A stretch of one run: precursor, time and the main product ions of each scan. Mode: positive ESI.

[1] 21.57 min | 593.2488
173.138:785;228.165:754;431.185:861;471.345:769;533.268:861;533.328:1000;564.213:861

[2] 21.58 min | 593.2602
201.175:283;533.258:1000

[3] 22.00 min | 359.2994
57.070:72;67.055:204;69.070:180;71.087:957;72.092:69;81.070:309;83.085:389;85.101:1000;95.087:823;96.090:111;97.101:384;99.122:176;103.074:149;109.100:455;110.103:104;111.115:246;113.132:123;123.116:163;167.193:67;267.273:212;268.270:62;341.299:191

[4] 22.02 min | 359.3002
57.072:76;67.058:115;69.071:152;71.086:1000;72.090:64;81.070:334;83.086:227;85.102:522;86.105:110;89.057:65;95.086:552;96.088:83;97.103:347;99.117:182;109.101:340;111.116:161;123.119:136;137.135:94;267.273:142;268.276:59;285.269:70;341.306:174

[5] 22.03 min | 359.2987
57.071:76;67.055:106;69.072:95;71.085:1000;72.089:76;81.070:487;83.086:274;85.101:632;95.086:545;96.086:61;97.101:266;98.105:58;99.117:116;109.102:260;111.118:138;121.099:74;123.119:236;137.133:72;151.148:57;267.267:234;285.280:90;341.311:151

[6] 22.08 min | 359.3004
67.055:167;69.073:88;71.086:1000;72.092:60;81.070:367;83.086:192;85.103:818;86.106:71;95.086:626;97.102:236;99.116:146;109.101:471;111.120:99;123.116:166;137.133:124;153.124:47;167.179:57;249.262:97;267.269:220;285.278:111;341.306:128;342.305:79

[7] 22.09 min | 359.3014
57.071:90;67.053:249;69.068:148;71.087:943;72.091:59;81.071:255;83.088:167;85.101:1000;95.087:715;96.090:76;97.104:247;99.126:122;103.077:84;109.102:478;111.119:130;113.134:83;123.115:131;137.134:61;267.270:254;285.280:98;341.299:195;342.304:105

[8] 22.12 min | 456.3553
86.070:61;87.049:53;104.070:133;123.121:58;190.155:55;203.191:67;336.328:1000;337.339:192;354.340:226;355.343:100;396.348:363

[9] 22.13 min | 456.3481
86.061:65;87.045:50;104.070:249;201.167:42;336.329:1000;337.329:339;354.332:276;355.341:64;396.345:316;397.337:93

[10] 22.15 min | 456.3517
86.059:55;87.047:65;95.086:31;97.074:30;104.070:189;111.116:36;336.327:1000;337.328:290;354.337:258;355.335:118;356.341:36;396.351:249;397.364:105

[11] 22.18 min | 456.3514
87.045:71;97.102:31;104.072:285;135.114:35;275.278:40;336.328:1000;337.329:307;354.340:257;355.344:95;396.348:252;397.345:135

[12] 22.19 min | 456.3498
86.057:41;87.041:67;104.070:170;121.106:55;336.325:1000;337.330:217;354.333:299;355.335:81;396.344:256;397.356:66

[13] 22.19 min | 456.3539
86.061:48;87.041:60;104.072:144;149.131:32;336.328:1000;337.331:315;338.322:67;354.337:230;355.337:60;396.344:204;397.357:63;398.341:35;428.253:31

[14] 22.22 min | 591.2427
121.108:522;199.141:666;313.274:1000;314.285:540;557.474:522;573.402:441

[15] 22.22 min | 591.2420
153.143:491;259.137:464;259.213:1000;313.274:902;337.911:571;534.408:464

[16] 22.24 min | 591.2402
91.050:773;147.119:1000;313.281:840;473.381:747;561.843:720

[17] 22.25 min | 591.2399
141.134:600;221.213:455;259.202:1000;313.267:636;316.185:445;333.242:554;341.255:564;531.237:536

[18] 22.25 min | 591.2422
259.211:679;299.197:910;313.284:1000;477.280:641;559.268:808

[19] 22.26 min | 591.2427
259.213:1000;313.272:913;533.305:850;559.239:650

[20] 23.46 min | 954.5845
91.059:64;132.098:62;149.132:56;163.061:159;163.108:85;202.156:80;261.214:111;333.247:99;334.248:75;335.257:435;336.272:147;337.272:102;377.339:55;461.129:71;518.312:55;595.474:162;613.480:1000;614.490:381;615.482:120;615.711:61;628.110:64

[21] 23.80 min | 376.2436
276.180:225;292.205:351;293.183:463;302.181:1000

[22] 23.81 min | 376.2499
209.129:654;218.117:297;292.208:676;293.206:544;302.193:1000;369.878:313

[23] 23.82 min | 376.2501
159.950:262;210.126:210;292.205:884;293.171:326;293.342:313;302.186:1000;302.273:219;358.246:253

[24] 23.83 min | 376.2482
209.136:426;292.198:347;293.188:520;294.207:302;302.188:1000;303.184:396

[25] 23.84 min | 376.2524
209.129:661;292.202:1000;293.178:651;302.192:693;303.169:260;358.250:536

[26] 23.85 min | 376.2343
95.045:293;209.127:448;276.175:215;292.207:293;293.191:905;294.205:267;302.190:1000;358.236:603;374.237:285

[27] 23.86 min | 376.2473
209.131:409;211.121:290;292.199:489;292.241:548;293.187:511;302.182:1000

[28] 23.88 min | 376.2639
209.147:73;218.149:54;277.187:56;292.198:120;292.228:123;293.185:165;302.189:180;376.260:1000

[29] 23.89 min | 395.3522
71.086:57;81.071:83;85.100:68;95.087:89;107.094:83;109.100:70;133.101:136;137.126:59;145.108:115;146.146:65;147.121:70;151.148:77;159.118:134;161.130:86;241.210:76;275.337:58;276.293:65;287.314:64;299.029:67;376.268:1000;377.264:679;378.266:61

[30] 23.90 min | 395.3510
71.084:91;81.072:174;85.101:62;95.087:96;95.108:70;97.099:150;105.074:53;107.083:52;119.093:101;131.083:76;133.109:120;143.093:57;147.117:101;151.144:56;157.096:61;159.116:105;173.133:62;221.281:73;293.187:113;376.259:1000;377.265:804;378.272:247

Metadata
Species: Eremophila miniata
Acquired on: micrOTOF-Q II
Sample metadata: material: leaf extract; phylogenetic clade: h10; setting: eremean
Data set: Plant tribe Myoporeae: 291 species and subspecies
